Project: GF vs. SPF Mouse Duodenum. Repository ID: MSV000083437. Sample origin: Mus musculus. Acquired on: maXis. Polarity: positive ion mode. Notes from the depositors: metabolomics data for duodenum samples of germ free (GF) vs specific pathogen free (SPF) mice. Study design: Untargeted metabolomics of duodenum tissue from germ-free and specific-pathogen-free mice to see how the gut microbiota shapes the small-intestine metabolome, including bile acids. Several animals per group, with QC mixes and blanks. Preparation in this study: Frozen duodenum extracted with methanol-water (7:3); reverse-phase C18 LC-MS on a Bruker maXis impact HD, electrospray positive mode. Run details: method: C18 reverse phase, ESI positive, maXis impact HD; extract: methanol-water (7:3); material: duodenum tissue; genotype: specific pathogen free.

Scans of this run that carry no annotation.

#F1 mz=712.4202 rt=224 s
486.253,9999 | 284.123,4704 | 487.258,3374 | 510.292,3108 | 369.214,3005 | 397.210,2639 | 272.159,2126 | 199.178,2107 | 208.146,1799 | 228.183,1799 | 227.178,1778 | 289.985,1636 | 230.151,1533 | 286.151,1432 | 185.849,1411 | 324.236,1411 | 431.167,1411 | 464.169,1369

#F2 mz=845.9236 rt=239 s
244.128,9999 | 245.130,1208 | 845.917,1186 | 357.217,934 | 357.194,791 | 202.094,780 | 274.218,758 | 444.255,747 | 287.176,725 | 558.365,725 | 730.955,714 | 155.079,692 | 843.981,692 | 667.824,681 | 601.294,659 | 842.399,659 | 192.107,637 | 243.984,637

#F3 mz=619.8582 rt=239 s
229.154,9999 | 173.127,2286 | 230.160,1836 | 383.260,1739 | 326.158,1482 | 183.149,1433 | 443.219,1401 | 382.180,1337 | 537.529,1272 | 505.787,1256 | 229.193,1240 | 377.681,1224 | 535.811,1160 | 217.076,1143 | 257.154,1143 | 341.704,1143 | 88.040,1111 | 183.173,1111

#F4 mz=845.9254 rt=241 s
244.130,9999 | 808.024,1531 | 843.443,1474 | 91.896,1379 | 326.204,1379 | 244.164,1361 | 340.188,1361 | 667.331,1361 | 229.155,1267 | 747.281,1229 | 201.123,1153 | 534.243,1153 | 587.332,1153 | 389.191,1134 | 187.106,1115 | 245.137,1115 | 746.167,1115 | 615.275,1096

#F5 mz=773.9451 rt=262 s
480.278,9999 | 516.298,2912 | 462.267,2729 | 481.280,2605 | 498.286,2274 | 499.289,1078 | 482.279,1057 | 126.020,849 | 463.272,784 | 355.263,773 | 518.288,558 | 483.277,529 | 500.287,521 | 465.275,434 | 480.353,412

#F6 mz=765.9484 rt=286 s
462.267,9999 | 480.277,9086 | 498.286,6127 | 516.296,5161 | 481.284,4377 | 463.267,4323 | 499.292,2522 | 147.082,1416 | 462.333,1277 | 517.298,1277 | 518.298,1212 | 482.283,1105 | 192.066,976 | 338.255,890 | 173.126,858 | 136.074,815 | 464.273,773 | 497.288,773

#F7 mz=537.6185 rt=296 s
201.124,9999 | 129.101,4079 | 229.117,3137 | 519.302,2193 | 355.262,1887 | 375.775,1816 | 195.113,1698 | 484.249,1698 | 89.016,1675 | 91.055,1675 | 251.106,1675 | 351.164,1675 | 120.078,1627 | 347.174,1627 | 286.990,1604 | 86.113,1579 | 203.130,1579 | 445.240,1579

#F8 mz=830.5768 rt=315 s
424.305,9999 | 353.247,8388 | 389.268,7612 | 429.260,7289 | 407.281,5610 | 371.259,4765 | 390.272,4228 | 354.251,3449 | 425.309,3100 | 373.271,2389 | 391.286,2295 | 408.284,1932 | 335.235,1651 | 242.143,1517 | 271.170,1235 | 336.239,1167 | 86.097,1127 | 409.290,1127

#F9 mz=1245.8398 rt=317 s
431.277,9999 | 837.540,5756 | 432.275,4101 | 429.266,3515 | 836.553,2827 | 430.263,2403 | 838.540,2323 | 632.928,2040 | 632.405,1798 | 839.558,1656 | 837.644,1576 | 840.577,1354 | 432.310,1293 | 835.530,1252 | 855.552,1232 | 369.853,1172 | 522.327,1152 | 694.458,1152

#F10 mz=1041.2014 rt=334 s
632.411,9999 | 632.913,5117 | 855.529,4660 | 817.580,4475 | 837.050,3274 | 633.417,2362 | 856.530,2265 | 818.591,2042 | 837.557,2018 | 836.564,1833 | 373.272,1642 | 633.915,1265 | 857.531,1129 | 838.054,1017 | 355.262,993 | 799.563,929 | 634.900,921 | 374.283,889

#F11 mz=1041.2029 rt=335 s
632.416,9999 | 855.527,4587 | 856.536,3430 | 836.558,3225 | 632.913,3120 | 817.580,2517 | 633.410,2466 | 818.590,2379 | 837.069,2018 | 373.270,1982 | 633.906,1965 | 819.575,1466 | 799.577,1431 | 857.533,1362 | 663.260,1276 | 836.651,1258 | 632.981,1224 | 386.252,1138

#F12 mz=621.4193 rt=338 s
621.418,9999 | 389.246,1806 | 605.727,1806 | 240.127,1711 | 261.161,1662 | 208.078,1615 | 247.289,1615 | 335.180,1615 | 249.033,1590 | 136.074,1542 | 182.034,1542 | 477.984,1542 | 300.171,1470 | 219.144,1445 | 443.221,1422 | 444.247,1422 | 143.125,1398 | 199.090,1398

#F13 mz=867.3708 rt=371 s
453.168,9999 | 454.171,3408 | 455.168,1885 | 456.173,774 | 437.189,646 | 453.263,634 | 203.105,576 | 104.108,483 | 421.971,431 | 383.273,425

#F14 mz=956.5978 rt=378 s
564.306,9999 | 565.310,4585 | 104.108,1583 | 566.315,1490 | 505.228,1350 | 506.305,546 | 506.229,532 | 415.278,519 | 245.187,479 | 170.038,466 | 211.775,466 | 562.297,466 | 567.308,466 | 564.433,453 | 238.918,446 | 104.868,426 | 782.129,426 | 493.753,413

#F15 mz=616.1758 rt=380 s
616.179,9999 | 557.160,3195 | 225.996,1753 | 179.144,1608 | 257.161,1588 | 614.182,1484 | 337.093,1402 | 565.130,1361 | 377.017,1340 | 457.228,1319 | 203.118,1299 | 514.091,1299 | 341.259,1278 | 395.423,1257 | 529.228,1257 | 437.248,1216 | 347.175,1196 | 415.260,1196

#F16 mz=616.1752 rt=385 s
616.173,9999 | 557.161,2776 | 614.185,2296 | 357.277,1026 | 558.166,1026 | 555.171,740 | 125.096,630 | 439.416,630 | 86.094,580 | 107.080,555 | 453.761,538 | 316.727,530 | 312.908,521 | 514.086,521 | 556.280,521 | 223.088,513 | 578.314,513 | 437.248,505

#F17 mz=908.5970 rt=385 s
516.304,9999 | 104.106,2201 | 517.310,1721 | 415.285,935 | 513.239,901 | 433.299,843 | 299.210,798 | 479.737,787 | 457.704,775 | 520.329,775 | 227.178,752 | 457.236,718 | 596.165,718 | 836.833,718 | 845.273,696 | 765.050,662 | 513.190,650 | 685.262,638

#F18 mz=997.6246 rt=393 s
520.340,9999 | 184.073,4023 | 521.344,2893 | 566.312,1118 | 500.267,1113 | 522.347,814 | 478.295,749 | 526.288,697 | 502.305,679 | 524.277,638 | 548.281,574 | 521.403,539 | 544.325,509 | 385.283,463 | 159.075,421 | 216.073,410 | 542.314,410 | 379.426,404

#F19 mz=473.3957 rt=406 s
433.350,9999 | 313.359,1692 | 415.335,1592 | 433.410,1138 | 434.352,1131 | 450.323,815 | 195.056,654 | 146.042,638 | 178.111,630 | 138.123,608 | 227.264,585 | 312.164,492 | 467.333,492 | 344.685,469 | 153.100,454 | 433.286,454 | 155.049,446 | 248.227,438

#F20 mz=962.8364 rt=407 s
454.413,9999 | 313.356,4670 | 497.487,2815 | 496.476,2614 | 518.464,2275 | 184.127,1637 | 104.139,1537 | 105.137,1238 | 437.417,1197 | 509.477,1177 | 478.484,1158 | 314.367,1138 | 520.477,1138 | 258.933,1117 | 508.482,1117 | 220.969,1098 | 436.406,1098 | 437.492,1058

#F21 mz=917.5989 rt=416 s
480.308,9999 | 339.289,4748 | 438.299,4697 | 481.310,3027 | 462.298,1888 | 463.303,1239 | 439.302,1147 | 482.358,861 | 340.292,856 | 419.258,773 | 482.311,601 | 483.362,586 | 155.013,574 | 308.296,574 | 440.306,474 | 339.342,466 | 198.057,450 | 420.292,434

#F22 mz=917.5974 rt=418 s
480.309,9999 | 481.310,5000 | 438.294,4956 | 339.286,3591 | 482.356,3503 | 544.338,3039 | 545.352,2995 | 439.310,2070 | 560.301,2004 | 462.300,1982 | 265.256,1894 | 480.259,1872 | 482.458,1828 | 278.849,1717 | 523.372,1651 | 341.053,1608 | 274.277,1498 | 374.177,1476

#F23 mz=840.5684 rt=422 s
544.336,9999 | 104.108,4206 | 545.342,3210 | 485.270,1979 | 184.073,1481 | 486.270,1258 | 519.333,1245 | 230.076,917 | 251.168,904 | 443.271,878 | 793.612,865 | 124.996,852 | 215.177,852 | 485.336,839 | 431.444,812 | 544.213,812 | 236.873,786 | 375.201,786

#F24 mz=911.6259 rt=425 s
911.626,9999 | 735.676,1787 | 126.101,1764 | 185.164,1623 | 796.959,1577 | 244.097,1531 | 445.286,1507 | 557.815,1461 | 472.325,1438 | 175.120,1391 | 907.661,1368 | 532.342,1299 | 587.361,1299 | 428.736,1276 | 496.141,1276 | 616.232,1252 | 625.827,1252 | 533.324,1207

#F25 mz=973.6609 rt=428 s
510.356,9999 | 511.353,5698 | 508.377,4043 | 509.381,2529 | 532.331,1673 | 508.285,1454 | 246.162,1394 | 472.308,1334 | 512.367,1334 | 613.452,1315 | 495.774,1295 | 571.347,1274 | 184.072,1235 | 415.204,1195 | 774.322,1175 | 586.397,1135 | 545.322,1116 | 548.376,1116

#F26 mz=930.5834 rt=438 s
341.306,9999 | 482.325,5097 | 342.311,3669 | 343.314,1404 | 480.313,1277 | 471.241,979 | 639.261,862 | 104.129,840 | 394.263,756 | 421.139,734 | 342.341,713 | 339.298,681 | 440.443,670 | 106.056,638 | 554.272,627 | 471.279,617 | 526.298,617 | 220.095,606

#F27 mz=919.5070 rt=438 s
471.248,9999 | 472.249,2127 | 471.336,1523 | 504.309,992 | 377.867,846 | 856.518,822 | 453.233,798 | 255.728,726 | 174.968,689 | 585.315,689 | 155.007,653 | 789.955,653 | 169.029,641 | 619.197,641 | 645.302,629 | 472.311,604 | 273.281,593 | 285.239,593

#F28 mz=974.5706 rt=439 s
524.371,9999 | 526.313,9452 | 341.304,7548 | 184.074,5131 | 508.309,4052 | 421.272,3420 | 525.375,2871 | 527.315,2671 | 155.010,2459 | 342.308,2373 | 422.277,1681 | 260.054,1614 | 106.049,1286 | 354.298,845 | 523.350,817 | 528.324,797 | 510.316,740 | 462.300,701

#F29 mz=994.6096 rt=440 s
548.297,9999 | 546.351,9218 | 549.298,2832 | 547.358,2605 | 341.298,2153 | 524.380,1069 | 583.359,1069 | 472.246,1039 | 545.151,1039 | 545.485,1024 | 461.262,903 | 106.901,889 | 586.229,889 | 169.037,858 | 185.080,858 | 480.352,858 | 493.268,843 | 544.325,828

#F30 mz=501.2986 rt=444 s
461.264,9999 | 443.253,1369 | 341.303,1160 | 120.967,937 | 195.004,900 | 462.264,802 | 477.227,567 | 155.010,477

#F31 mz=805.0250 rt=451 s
546.353,9999 | 547.355,3296 | 104.106,2296 | 805.014,1032 | 524.376,928 | 543.286,624 | 543.858,584 | 423.271,552 | 539.120,520 | 548.365,520 | 547.734,512 | 531.320,504 | 545.907,496 | 547.413,496 | 543.353,472 | 455.814,464 | 664.371,464 | 105.108,448

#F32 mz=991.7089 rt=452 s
524.370,9999 | 525.375,2849 | 546.355,1783 | 104.107,1126 | 526.382,858 | 547.354,831 | 184.073,623 | 526.288,550 | 332.902,416 | 258.102,402 | 504.809,402

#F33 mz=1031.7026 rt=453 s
524.371,9999 | 546.356,5009 | 525.379,3061 | 547.355,1711 | 104.103,1208 | 438.230,1177 | 65.912,1067 | 403.157,1020 | 106.114,1005 | 548.353,1005 | 526.381,989 | 164.930,911 | 527.246,864 | 836.231,864 | 546.237,848 | 526.245,816 | 526.018,801 | 662.339,801

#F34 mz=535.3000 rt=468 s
184.073,9999 | 104.107,2472 | 195.001,1697 | 535.299,1163 | 176.992,1066 | 86.098,983 | 532.391,817 | 533.392,727 | 520.377,699 | 461.297,651 | 124.999,637 | 475.255,609 | 98.989,582 | 184.116,582 | 270.057,561 | 341.301,561 | 258.109,533 | 452.034,499

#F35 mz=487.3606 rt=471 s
487.362,9999 | 246.952,1050 | 128.071,979 | 263.072,879 | 149.100,837 | 473.250,837 | 354.967,780 | 440.033,780 | 156.016,766 | 403.832,752 | 477.515,723 | 298.273,709 | 474.042,652 | 230.145,638 | 303.881,638 | 315.194,624 | 251.975,610 | 370.216,596

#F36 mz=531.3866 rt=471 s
531.386,9999 | 249.162,1730 | 415.686,1550 | 89.052,1483 | 333.355,1393 | 177.061,1349 | 134.998,1326 | 195.014,1304 | 267.274,1124 | 339.162,1124 | 214.958,1056 | 227.124,1056 | 408.206,1056 | 487.303,1056 | 493.109,1056 | 162.072,1034 | 98.981,1011 | 184.081,1011

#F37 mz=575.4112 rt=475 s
575.416,9999 | 228.105,1737 | 573.369,1374 | 437.203,1297 | 490.328,1240 | 424.200,1088 | 155.015,1050 | 253.214,1050 | 350.253,1050 | 264.277,1030 | 339.217,1030 | 499.273,1030 | 184.068,1011 | 172.100,992 | 283.104,992 | 214.073,973 | 397.229,973 | 479.155,954

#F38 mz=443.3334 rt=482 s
443.333,9999 | 147.116,1355 | 312.297,1334 | 385.197,1232 | 371.016,1211 | 441.373,1211 | 168.033,1191 | 377.259,1088 | 237.145,1067 | 328.085,1047 | 85.099,1027 | 177.159,1006 | 211.108,986 | 165.093,965 | 357.146,965 | 181.051,924 | 247.130,924 | 374.293,903

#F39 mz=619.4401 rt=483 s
619.433,9999 | 377.260,2347 | 449.381,1942 | 89.060,1767 | 442.334,1710 | 328.268,1681 | 337.272,1651 | 175.152,1594 | 248.209,1535 | 263.189,1535 | 404.328,1535 | 445.375,1507 | 616.183,1507 | 371.169,1421 | 239.059,1391 | 572.326,1362 | 166.129,1333 | 169.016,1305

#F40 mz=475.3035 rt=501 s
177.055,9999 | 145.029,3791 | 178.058,2057 | 136.076,1976 | 460.271,1492 | 186.945,1330 | 117.036,1290 | 257.192,1189 | 301.142,1129 | 473.344,1089 | 149.058,1069 | 253.200,1048 | 348.108,1008 | 282.889,988 | 300.063,968 | 147.032,927 | 389.257,927 | 233.073,887

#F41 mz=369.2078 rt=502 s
324.327,9999 | 325.326,4204 | 116.072,1444 | 119.083,1401 | 95.083,1338 | 149.988,1210 | 324.374,1125 | 106.085,1104 | 134.940,1083 | 325.376,1083 | 182.163,1040 | 202.974,1040 | 297.782,1040 | 223.045,998 | 265.286,998 | 218.993,976 | 269.156,976 | 369.208,976

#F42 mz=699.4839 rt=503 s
369.208,9999 | 184.073,8520 | 370.209,3686 | 371.204,1337 | 369.289,652 | 373.218,588 | 211.126,580 | 372.208,555 | 125.005,531 | 310.333,515 | 353.267,507 | 245.237,499 | 518.243,499 | 264.267,475 | 305.752,459 | 107.874,443 | 325.208,443 | 378.339,443

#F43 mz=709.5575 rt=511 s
353.267,9999 | 379.282,9315 | 380.286,2834 | 354.270,1662 | 355.275,667 | 184.071,593 | 351.254,432

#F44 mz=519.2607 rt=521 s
519.258,9999 | 264.267,1265 | 184.076,1161 | 459.250,1116 | 104.108,934 | 364.179,934 | 335.082,843 | 86.096,797 | 420.250,752 | 311.988,706 | 252.060,695 | 315.268,695 | 251.042,649 | 419.224,649 | 183.015,592 | 190.910,592 | 307.097,581 | 500.317,581

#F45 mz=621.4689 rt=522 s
621.471,9999 | 337.235,5815 | 338.235,1874 | 117.106,1677 | 111.083,1438 | 311.009,1438 | 363.281,1438 | 323.003,1307 | 619.494,1242 | 363.311,1220 | 325.210,1198 | 421.221,1198 | 345.160,1177 | 307.224,1111 | 117.087,1067 | 308.221,1067 | 342.189,1045 | 291.131,1024

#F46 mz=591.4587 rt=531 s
591.460,9999 | 321.241,1985 | 97.066,1194 | 166.165,970 | 293.205,970 | 534.362,955 | 184.888,940 | 574.392,925 | 227.037,895 | 336.101,851 | 310.297,835 | 337.298,835 | 169.127,821 | 497.710,821 | 263.937,806 | 117.962,776 | 184.076,776 | 232.907,731

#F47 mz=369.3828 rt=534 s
324.323,9999 | 326.289,3080 | 97.095,2071 | 183.189,1943 | 106.093,1867 | 268.306,1843 | 95.082,1742 | 105.072,1540 | 297.213,1540 | 199.062,1389 | 352.417,1338 | 178.979,1212 | 339.349,1161 | 361.948,1136 | 367.330,1111 | 177.090,1085 | 325.331,1085 | 345.203,1060

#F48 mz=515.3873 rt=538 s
515.393,9999 | 345.203,1645 | 342.203,1438 | 225.109,1395 | 215.089,1333 | 156.088,1271 | 295.149,1229 | 513.374,1229 | 188.110,1146 | 281.187,1125 | 459.236,1104 | 86.017,1083 | 416.488,1083 | 224.090,1042 | 512.217,1042 | 115.018,1021 | 399.294,1021 | 512.361,1021

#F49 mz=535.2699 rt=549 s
535.273,9999 | 282.278,2759 | 508.276,1720 | 507.274,1660 | 381.329,1360 | 504.781,1260 | 173.027,1140 | 231.930,1100 | 190.021,1080 | 168.987,1060 | 359.011,1060 | 168.066,1040 | 533.419,1040 | 434.207,1020 | 497.276,980 | 464.238,960 | 533.377,960 | 329.079,940

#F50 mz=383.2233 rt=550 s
383.221,9999 | 324.325,2208 | 188.999,1908 | 113.092,1183 | 187.004,1151 | 162.987,1072 | 133.001,1056 | 172.994,1056 | 153.124,1025 | 201.018,1009 | 241.212,1009 | 321.318,1009 | 109.099,994 | 146.009,994 | 167.032,978 | 177.000,962 | 86.096,931 | 128.106,915

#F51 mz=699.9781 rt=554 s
184.073,9999 | 233.178,1180 | 699.975,1158 | 255.112,871 | 66.955,827 | 200.123,805 | 108.086,783 | 244.159,783 | 299.258,738 | 341.204,727 | 471.302,705 | 279.211,695 | 684.446,695 | 117.092,662 | 381.309,662 | 125.000,606 | 185.072,606 | 312.149,595

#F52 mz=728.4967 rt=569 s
685.436,9999 | 686.440,7582 | 184.073,3022 | 728.501,2452 | 687.440,1825 | 725.554,1019 | 352.914,912 | 686.539,912 | 725.988,900 | 273.186,889 | 186.125,841 | 291.221,841 | 360.049,817 | 725.594,817 | 207.141,806 | 251.042,794 | 215.142,770 | 173.116,758

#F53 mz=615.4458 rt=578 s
615.438,9999 | 135.005,1739 | 204.950,1570 | 330.983,1449 | 397.097,1424 | 287.166,1352 | 515.318,1352 | 147.148,1305 | 473.073,1305 | 267.284,1280 | 387.244,1280 | 369.754,1232 | 607.147,1232 | 612.911,1232 | 502.694,1183 | 199.017,1135 | 342.016,1135 | 567.400,1135

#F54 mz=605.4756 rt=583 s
605.473,9999 | 307.223,4091 | 603.407,2337 | 148.848,1559 | 261.004,1472 | 445.379,1407 | 367.274,1341 | 514.976,1341 | 321.242,1321 | 255.935,1299 | 309.119,1212 | 244.121,1190 | 307.268,1190 | 449.247,1190 | 239.995,1169 | 458.330,1147 | 571.937,1147 | 308.232,1125

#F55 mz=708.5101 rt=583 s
607.390,9999 | 663.453,9159 | 608.396,6845 | 551.333,5419 | 184.074,4807 | 495.268,3808 | 496.268,3264 | 552.333,2993 | 664.457,2812 | 665.460,1950 | 609.403,1837 | 399.168,1700 | 665.574,1632 | 666.469,1632 | 530.734,1610 | 635.202,1610 | 690.127,1587 | 662.273,1565

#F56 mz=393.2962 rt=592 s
149.024,9999 | 150.029,3757 | 121.034,1095 | 374.265,1013 | 164.817,866 | 167.037,719 | 220.938,719 | 231.204,702 | 391.267,702 | 198.865,654 | 261.118,654 | 162.135,621 | 319.297,604 | 333.253,588 | 275.123,555 | 239.182,409

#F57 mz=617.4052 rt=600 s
617.403,9999 | 615.576,3625 | 206.141,2937 | 189.167,1666 | 594.413,1666 | 300.994,1542 | 404.172,1542 | 335.733,1438 | 97.062,1395 | 370.239,1333 | 250.963,1250 | 252.970,1250 | 378.323,1250 | 157.120,1229 | 514.790,1208 | 539.844,1208 | 285.017,1166 | 277.076,1146

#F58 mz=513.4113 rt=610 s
513.411,9999 | 207.071,1356 | 285.219,1302 | 284.819,1144 | 243.993,1109 | 221.084,1056 | 318.794,1039 | 319.810,1021 | 184.882,1003 | 357.120,1003 | 198.065,951 | 287.887,915 | 469.318,898 | 426.798,880 | 511.396,862 | 363.171,845 | 285.806,828 | 305.188,810

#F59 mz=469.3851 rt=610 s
469.387,9999 | 184.888,1431 | 426.796,1203 | 138.053,1057 | 464.222,1057 | 237.115,959 | 441.344,927 | 449.053,927 | 125.089,894 | 197.196,894 | 414.107,845 | 143.139,796 | 381.341,796 | 207.027,748 | 427.379,748 | 467.323,715 | 231.057,699 | 93.971,683

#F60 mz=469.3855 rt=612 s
469.384,9999 | 172.990,1518 | 121.102,1279 | 425.289,1279 | 280.132,1236 | 283.251,1236 | 429.275,1236 | 85.109,1128 | 317.804,1128 | 320.158,1128 | 184.885,1084 | 424.236,1063 | 186.006,1041 | 382.114,998 | 147.119,976 | 330.990,976 | 329.220,954 | 217.962,933

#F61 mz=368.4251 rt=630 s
368.424,9999 | 324.326,3012 | 183.186,1352 | 366.349,1158 | 184.884,1144 | 107.973,1102 | 361.888,962 | 93.070,781 | 134.019,698 | 135.003,698 | 166.163,698 | 235.966,698 | 325.201,698 | 127.150,669 | 305.276,641 | 313.180,627 | 326.327,614 | 211.088,600

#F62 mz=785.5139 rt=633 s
785.510,9999 | 87.045,4692 | 200.119,1822 | 203.132,1548 | 439.775,1274 | 524.788,1145 | 229.143,1097 | 185.118,1081 | 157.158,1064 | 533.434,1064 | 214.134,1000 | 420.735,1000 | 616.251,984 | 765.491,984 | 783.518,984 | 175.127,968 | 378.346,968 | 451.305,968

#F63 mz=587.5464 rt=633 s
587.548,9999 | 117.093,1124 | 584.987,1095 | 239.797,1081 | 234.916,1066 | 140.959,994 | 309.003,980 | 503.492,937 | 422.151,908 | 362.924,893 | 421.355,879 | 193.166,850 | 135.003,821 | 518.232,821 | 275.982,807 | 342.781,792 | 584.370,792 | 353.219,778

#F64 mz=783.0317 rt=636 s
229.143,9999 | 87.045,8197 | 200.124,7382 | 203.128,7094 | 783.023,6103 | 287.219,5639 | 261.171,5292 | 316.201,4826 | 192.170,4650 | 319.219,4419 | 287.684,4128 | 184.075,3952 | 287.185,3952 | 374.258,3838 | 117.090,3720 | 204.142,3720 | 331.224,3720 | 780.601,3720

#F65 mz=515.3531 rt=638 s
515.353,9999 | 176.063,2051 | 469.310,1958 | 336.810,1376 | 494.541,1352 | 184.894,1282 | 471.873,1258 | 89.047,1235 | 146.921,1235 | 471.406,1212 | 216.910,1166 | 314.179,1142 | 337.828,1142 | 380.209,1142 | 381.809,1119 | 497.174,1119 | 301.188,1095 | 247.015,1072

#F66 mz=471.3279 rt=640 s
471.330,9999 | 469.372,1362 | 222.854,1199 | 167.992,1178 | 176.060,1118 | 184.885,1036 | 190.905,1036 | 270.135,1036 | 469.383,1036 | 109.085,1016 | 342.814,975 | 425.306,955 | 163.999,894 | 166.034,894 | 329.115,874 | 427.272,793 | 406.180,752 | 162.997,732

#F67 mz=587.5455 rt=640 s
587.545,9999 | 184.882,637 | 536.849,534 | 251.042,438 | 583.511,438 | 341.945,431 | 451.519,424 | 260.091,397 | 381.270,397 | 107.970,390 | 310.247,390 | 414.790,390 | 584.448,390 | 257.007,377 | 162.994,370 | 80.946,363 | 565.875,363 | 498.978,335

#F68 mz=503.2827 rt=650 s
503.284,9999 | 457.282,3557 | 501.378,1766 | 399.268,1742 | 132.106,1575 | 126.025,1551 | 415.216,1504 | 164.930,1479 | 277.139,1456 | 291.114,1456 | 464.080,1409 | 96.921,1384 | 268.853,1312 | 90.980,1289 | 123.119,1289 | 166.057,1241 | 214.044,1241 | 324.785,1241

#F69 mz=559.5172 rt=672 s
559.518,9999 | 326.057,1288 | 158.963,1273 | 515.321,1273 | 412.268,1196 | 486.518,1150 | 284.828,1058 | 373.098,1043 | 352.827,997 | 557.345,951 | 321.169,936 | 120.982,920 | 299.062,905 | 258.808,889 | 517.319,889 | 252.903,874 | 387.882,874 | 167.021,813

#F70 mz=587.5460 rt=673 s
587.545,9999 | 90.975,1411 | 562.367,879 | 186.122,803 | 295.019,793 | 144.932,727 | 585.612,705 | 117.090,684 | 381.247,684 | 496.379,673 | 366.922,651 | 365.009,641 | 373.201,630 | 331.213,619 | 158.963,608 | 445.063,608 | 314.195,576 | 76.040,565

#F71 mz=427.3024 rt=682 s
427.301,9999 | 425.358,2925 | 146.921,1647 | 181.951,1647 | 135.919,1572 | 212.233,1474 | 351.719,1424 | 345.041,1400 | 226.957,1376 | 267.258,1351 | 184.884,1302 | 292.842,1302 | 208.089,1254 | 132.994,1130 | 240.959,1130 | 248.240,1130 | 271.116,1105 | 296.966,1105

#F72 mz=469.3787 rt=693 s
107.973,9999 | 469.383,8998 | 133.086,8124 | 284.813,7875 | 302.832,7748 | 192.976,7626 | 285.001,7626 | 123.119,7499 | 467.813,7372 | 277.954,7250 | 80.948,7123 | 134.985,7123 | 266.826,7123 | 296.905,7123 | 298.970,7001 | 160.926,6874 | 239.149,6747 | 287.169,6376

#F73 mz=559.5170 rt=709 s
559.518,9999 | 87.043,3134 | 515.314,2231 | 162.050,2202 | 184.894,1977 | 90.978,1808 | 224.883,1722 | 160.040,1694 | 234.907,1694 | 375.006,1694 | 158.962,1666 | 216.923,1666 | 173.096,1610 | 311.869,1468 | 557.440,1468 | 120.993,1440 | 191.108,1440 | 264.982,1412

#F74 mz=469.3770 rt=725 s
196.988,9999 | 469.374,9516 | 213.061,8070 | 236.930,8070 | 82.942,7953 | 85.116,7470 | 163.005,7470 | 345.816,7470 | 300.118,7226 | 125.098,6503 | 216.917,6503 | 336.990,6503 | 287.087,6142 | 234.982,6025 | 467.266,6025 | 401.250,5903 | 466.518,5541 | 132.989,5302
